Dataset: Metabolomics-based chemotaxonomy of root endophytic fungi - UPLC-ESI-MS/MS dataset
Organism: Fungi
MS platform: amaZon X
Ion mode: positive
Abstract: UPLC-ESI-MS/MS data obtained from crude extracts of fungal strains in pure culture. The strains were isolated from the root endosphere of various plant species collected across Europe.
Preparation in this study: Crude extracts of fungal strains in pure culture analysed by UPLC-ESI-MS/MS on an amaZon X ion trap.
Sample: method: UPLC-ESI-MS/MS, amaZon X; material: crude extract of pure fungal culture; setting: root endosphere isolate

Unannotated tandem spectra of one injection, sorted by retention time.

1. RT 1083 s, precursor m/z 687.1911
- ++++ (> 50 %): 429.057 430.012 431.034
- +++ (15–50 %): 355.059 355.992 511.234 643.288 668.517 669.569 685.238

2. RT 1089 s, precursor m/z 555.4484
- ++++ (> 50 %): 511.162 532.170 536.437 537.342
- +++ (15–50 %): 221.975 258.053 516.216 533.958 537.568 550.398

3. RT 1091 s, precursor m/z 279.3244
- ++++ (> 50 %): 208.055
- +++ (15–50 %): 107.105 121.138 135.098 149.069 177.018 191.080 209.120
- ++ (4–15 %): 163.097 264.107

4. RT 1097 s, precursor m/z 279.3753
- ++++ (> 50 %): 208.094
- +++ (15–50 %): 121.130 149.085 171.131 177.064 209.061
- ++ (4–15 %): 135.108 181.087 191.078 207.050

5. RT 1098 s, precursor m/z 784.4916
- ++++ (> 50 %): 696.983 723.139 723.917 737.158 751.648 754.483 758.391 765.371 766.389 781.640

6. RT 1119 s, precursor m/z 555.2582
- ++++ (> 50 %): 491.300 493.167 511.216
- +++ (15–50 %): 335.039 361.842 455.318 475.214 508.825 527.768 535.336

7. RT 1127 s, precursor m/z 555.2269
- ++++ (> 50 %): 361.866 511.252 536.335
- +++ (15–50 %): 362.874 371.014 467.260 524.167 526.634 533.340 538.604

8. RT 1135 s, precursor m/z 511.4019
- ++++ (> 50 %): 338.109 379.172 466.063 467.099 493.214 494.167 502.878
- +++ (15–50 %): 466.693 485.133 486.192

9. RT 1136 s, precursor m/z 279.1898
- ++++ (> 50 %): 208.063
- +++ (15–50 %): 135.087 149.116 157.031 169.086 171.105 177.058 181.119 209.139 264.009

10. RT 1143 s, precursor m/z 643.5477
- ++++ (> 50 %): 196.082 215.058 304.053 537.178 555.186 582.616 599.336
- +++ (15–50 %): 341.928 615.272 621.679

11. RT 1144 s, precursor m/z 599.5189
- ++++ (> 50 %): 243.115 417.428 499.990 537.334 553.459 555.121 571.928 583.553
- +++ (15–50 %): 187.147 331.178

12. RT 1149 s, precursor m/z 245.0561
- ++++ (> 50 %): 120.077 217.097
- +++ (15–50 %): 161.128 173.008 186.133 226.113 227.990
- ++ (4–15 %): 201.886 221.928 229.116

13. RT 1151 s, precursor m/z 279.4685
- ++++ (> 50 %): 233.979
- +++ (15–50 %): 135.046 157.087 161.147 177.049 191.139 207.116 208.070 261.285 264.112

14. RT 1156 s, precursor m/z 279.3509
- ++++ (> 50 %): 191.064 208.048
- +++ (15–50 %): 135.108 157.036 170.084 171.124 177.069 219.133 233.987 276.710

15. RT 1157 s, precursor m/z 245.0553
- ++++ (> 50 %): 120.059 217.074
- +++ (15–50 %): 201.084
- ++ (4–15 %): 128.147 149.179 187.213 201.865 202.897 215.147 226.963

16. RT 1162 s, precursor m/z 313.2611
- ++++ (> 50 %): 109.012 237.106 257.276
- +++ (15–50 %): 123.115 172.178 186.990 235.132 251.991 253.022 291.803

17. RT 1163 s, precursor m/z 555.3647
- ++++ (> 50 %): 330.712 361.131 425.019 511.165 512.282 523.085 537.524 539.023 549.240 555.365
